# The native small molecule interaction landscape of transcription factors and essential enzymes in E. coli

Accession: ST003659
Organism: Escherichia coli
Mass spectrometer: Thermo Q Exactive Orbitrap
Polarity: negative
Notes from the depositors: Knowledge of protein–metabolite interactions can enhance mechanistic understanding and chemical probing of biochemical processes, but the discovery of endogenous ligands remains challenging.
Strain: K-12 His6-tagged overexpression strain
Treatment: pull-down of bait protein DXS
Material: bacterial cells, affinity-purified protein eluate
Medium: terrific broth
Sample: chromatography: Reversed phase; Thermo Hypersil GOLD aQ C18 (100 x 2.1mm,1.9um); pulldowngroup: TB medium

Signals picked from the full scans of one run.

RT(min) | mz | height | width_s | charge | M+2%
7.34 | 205.086 | 9.9e4 | 5 | - | -
7.34 | 214.859 | 7.9e4 | 100 | - | -
7.34 | 316.779 | 6.8e4 | 26 | - | -
7.34 | 260.818 | 5.7e4 | 80 | - | -
7.34 | 651.350 | 5.0e4 | 5 | - | -
7.34 | 226.006 | 4.6e4 | 43 | - | -
7.34 | 325.165 | 4.5e4 | 77 | - | -
7.36 | 137.891 | 1.2e5 | 82 | - | -
7.36 | 189.131 | 5.2e4 | 25 | - | -
7.36 | 739.402 | 4.6e4 | 7 | - | -
7.38 | 467.373 | 6.6e4 | 13 | - | -
7.38 | 229.965 | 5.0e4 | 29 | - | -
7.38 | 201.131 | 3.2e4 | 16 | - | -
7.40 | 243.018 | 6.0e4 | 24 | - | -
7.40 | 135.080 | 4.8e4 | 45 | - | -
7.40 | 371.207 | 3.8e4 | 13 | - | -
7.40 | 166.993 | 3.8e4 | 12 | - | -
7.40 | 225.149 | 3.7e4 | 21 | - | -
7.42 | 585.364 | 8.8e4 | 5 | - | -
7.44 | 411.347 | 6.0e4 | 7 | - | -
7.44 | 183.138 | 4.6e4 | 66 | - | -
7.44 | 116.070 | 3.3e4 | 8 | - | -
7.46 | 673.418 | 9.4e4 | 19 | - | -
7.46 | 315.058 | 5.8e4 | 23 | - | -
7.46 | 319.140 | 5.1e4 | 42 | - | -
7.46 | 373.045 | 5.0e4 | 41 | - | -
7.46 | 315.108 | 4.9e4 | 50 | - | -
7.46 | 197.154 | 4.2e4 | 12 | - | -
7.46 | 201.039 | 4.2e4 | 6 | - | -
7.46 | 311.113 | 4.2e4 | 13 | - | -
7.46 | 193.086 | 4.0e4 | 70 | - | -
7.46 | 383.207 | 3.9e4 | 11 | - | -
7.46 | 369.155 | 3.9e4 | 11 | - | -
7.46 | 170.118 | 3.7e4 | 14 | - | -
7.46 | 261.098 | 3.7e4 | 10 | - | -
7.46 | 277.180 | 3.4e4 | 9 | - | -
7.46 | 119.024 | 3.2e4 | 8 | - | -
7.48 | 375.024 | 7.8e4 | 38 | - | -
7.48 | 149.096 | 6.6e4 | 14 | - | -
7.48 | 192.910 | 6.1e4 | 11 | - | -
7.48 | 205.071 | 5.6e4 | 133 | - | -
7.48 | 385.186 | 4.8e4 | 24 | - | -
7.48 | 174.954 | 4.2e4 | 7 | - | -
7.48 | 361.187 | 4.1e4 | 15 | - | -
7.48 | 284.974 | 4.1e4 | 20 | - | -
7.48 | 362.744 | 3.9e4 | 26 | - | -
7.48 | 182.045 | 3.8e4 | 12 | - | -
7.48 | 407.228 | 3.8e4 | 24 | - | -
7.50 | 337.184 | 9.2e4 | 11 | - | -
7.50 | 223.133 | 7.1e4 | 49 | - | -
7.50 | 298.247 | 4.9e4 | 35 | - | -
7.52 | 162.055 | 4.8e4 | 304 | - | -
7.52 | 441.262 | 4.8e4 | 6 | - | -
7.52 | 125.096 | 4.3e4 | 57 | - | -
7.52 | 413.218 | 3.6e4 | 46 | - | -
7.52 | 285.243 | 3.1e4 | 7 | - | -
7.53 | 409.165 | 9.7e4 | 7 | - | -
7.53 | 311.974 | 5.6e4 | 21 | - | -
7.55 | 399.990 | 1.2e5 | 6 | - | -
7.57 | 673.358 | 1.0e5 | 5 | - | -
7.57 | 468.243 | 9.8e4 | 7 | - | -
7.57 | 499.149 | 9.1e4 | 6 | - | -
7.57 | 223.797 | 7.9e4 | 57 | - | -
7.57 | 365.175 | 7.0e4 | 6 | - | -
7.57 | 221.800 | 6.7e4 | 35 | - | -
7.57 | 181.035 | 5.2e4 | 10 | - | -
7.57 | 134.864 | 4.9e4 | 23 | - | -
7.57 | 734.458 | 4.5e4 | 5 | - | -
7.57 | 401.181 | 4.2e4 | 16 | - | -
7.57 | 355.140 | 3.8e4 | 26 | - | -
7.57 | 498.255 | 3.5e4 | 10 | - | -
7.59 | 219.102 | 1.1e5 | 8 | - | -
7.59 | 297.279 | 8.2e4 | 7 | - | -
7.59 | 164.060 | 6.7e4 | 18 | - | -
7.61 | 451.379 | 5.9e4 | 5 | - | -
7.61 | 423.260 | 4.8e4 | 10 | - | -
7.63 | 257.066 | 3.9e4 | 11 | - | -
7.67 | 470.261 | 1.0e5 | 27 | 1 | -
7.67 | 439.125 | 8.9e4 | 8 | - | -
7.67 | 167.034 | 3.7e4 | 17 | - | -
7.67 | 391.197 | 3.6e4 | 21 | - | -
7.69 | 439.379 | 1.2e5 | 7 | - | -
7.69 | 313.238 | 8.0e4 | 18 | - | -
7.69 | 403.196 | 5.9e4 | 19 | - | -
7.69 | 149.955 | 5.3e4 | 23 | - | -
7.69 | 367.230 | 4.6e4 | 7 | - | -
7.69 | 301.039 | 4.0e4 | 10 | - | -
7.71 | 341.180 | 5.1e4 | 5 | - | -
7.73 | 170.045 | 5.4e4 | 210 | - | -
7.75 | 332.173 | 1.3e5 | 7 | - | -
7.77 | 252.058 | 1.2e5 | 5 | - | -
7.77 | 349.186 | 6.2e4 | 79 | - | -
7.77 | 453.395 | 5.8e4 | 6 | - | -
7.77 | 405.213 | 5.1e4 | 60 | - | -
7.77 | 261.098 | 5.0e4 | 42 | - | -
7.77 | 341.124 | 4.5e4 | 18 | - | -
7.77 | 132.922 | 4.3e4 | 22 | - | -
7.77 | 265.032 | 4.2e4 | 10 | - | -
7.79 | 136.039 | 4.8e4 | 22 | - | -
7.81 | 293.124 | 4.9e4 | 38 | - | -
